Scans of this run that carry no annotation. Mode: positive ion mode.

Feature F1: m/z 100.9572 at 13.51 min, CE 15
{"mass": [53.8127, 54.7060, 59.1921, 77.2136, 82.5937, 98.9860], "intensity": [683, 610, 390, 366, 366, 1000]}

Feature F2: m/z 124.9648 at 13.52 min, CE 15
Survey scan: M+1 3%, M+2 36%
{"mass": [50.2216, 50.9679, 69.4657, 108.3113, 109.2415], "intensity": [423, 327, 404, 1000, 269]}

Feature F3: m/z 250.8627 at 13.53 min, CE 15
{"mass": [83.9305, 118.9188, 119.8760, 131.8430, 135.8711, 163.9480, 173.1748, 181.8693, 185.8740, 187.8837, 188.9106, 195.8481, 195.8849, 242.8688], "intensity": [114, 132, 146, 1000, 78, 78, 126, 78, 78, 81, 150, 111, 117, 99]}

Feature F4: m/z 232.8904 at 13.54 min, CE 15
{"mass": [86.0608, 90.9971, 132.9043, 133.8976, 134.9021, 150.9177, 150.9455, 150.9535, 152.8996, 173.9338, 186.9383, 191.9391, 192.8956, 213.1492], "intensity": [732, 392, 1000, 314, 300, 523, 353, 889, 588, 627, 301, 588, 340, 301]}

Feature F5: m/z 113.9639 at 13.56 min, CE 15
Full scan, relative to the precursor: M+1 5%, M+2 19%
{"mass": [51.9123, 52.0139, 60.9907, 63.9661, 64.0888, 69.0660, 70.8846, 73.0737, 78.0372, 80.9214, 81.0642, 81.9941, 102.9636, 108.1267], "intensity": [556, 189, 169, 189, 153, 1000, 126, 153, 119, 387, 227, 133, 421, 108]}

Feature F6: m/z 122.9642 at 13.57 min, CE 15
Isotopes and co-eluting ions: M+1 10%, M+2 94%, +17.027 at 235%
{"mass": [52.4734, 91.0899, 92.2873], "intensity": [1000, 77, 147]}

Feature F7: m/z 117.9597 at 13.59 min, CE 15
{"mass": [92.0512], "intensity": [1000]}

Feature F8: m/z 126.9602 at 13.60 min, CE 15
{"mass": [66.5531, 99.1746, 113.9641, 120.6318], "intensity": [381, 381, 524, 1000]}

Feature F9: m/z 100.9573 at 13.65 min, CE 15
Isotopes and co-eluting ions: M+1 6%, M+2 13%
{"mass": [75.8488], "intensity": [1000]}

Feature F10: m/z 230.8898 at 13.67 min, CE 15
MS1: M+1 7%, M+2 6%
{"mass": [130.8987, 130.9080, 132.9036, 133.0363, 133.9031, 134.8932, 150.1615, 150.9158, 152.9051, 158.1005, 168.9216, 168.9270, 190.9458, 191.9403], "intensity": [185, 356, 996, 205, 192, 294, 349, 1000, 507, 226, 289, 245, 219, 212]}

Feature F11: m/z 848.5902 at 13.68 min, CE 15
{"mass": [238.1163, 254.1264, 330.1501, 529.7768, 592.1736, 603.0754, 610.3405, 611.6857, 688.3815, 689.8500, 726.5555, 822.1073, 827.4470, 839.2701], "intensity": [455, 470, 849, 576, 455, 500, 515, 636, 591, 455, 561, 939, 1000, 470]}

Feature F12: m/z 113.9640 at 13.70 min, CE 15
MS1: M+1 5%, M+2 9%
{"mass": [59.8975, 75.9325, 77.8846, 81.1035, 89.9535, 99.8985, 106.9579], "intensity": [570, 411, 610, 548, 751, 1000, 320]}

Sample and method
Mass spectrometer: Waters SYNAPT G2-S
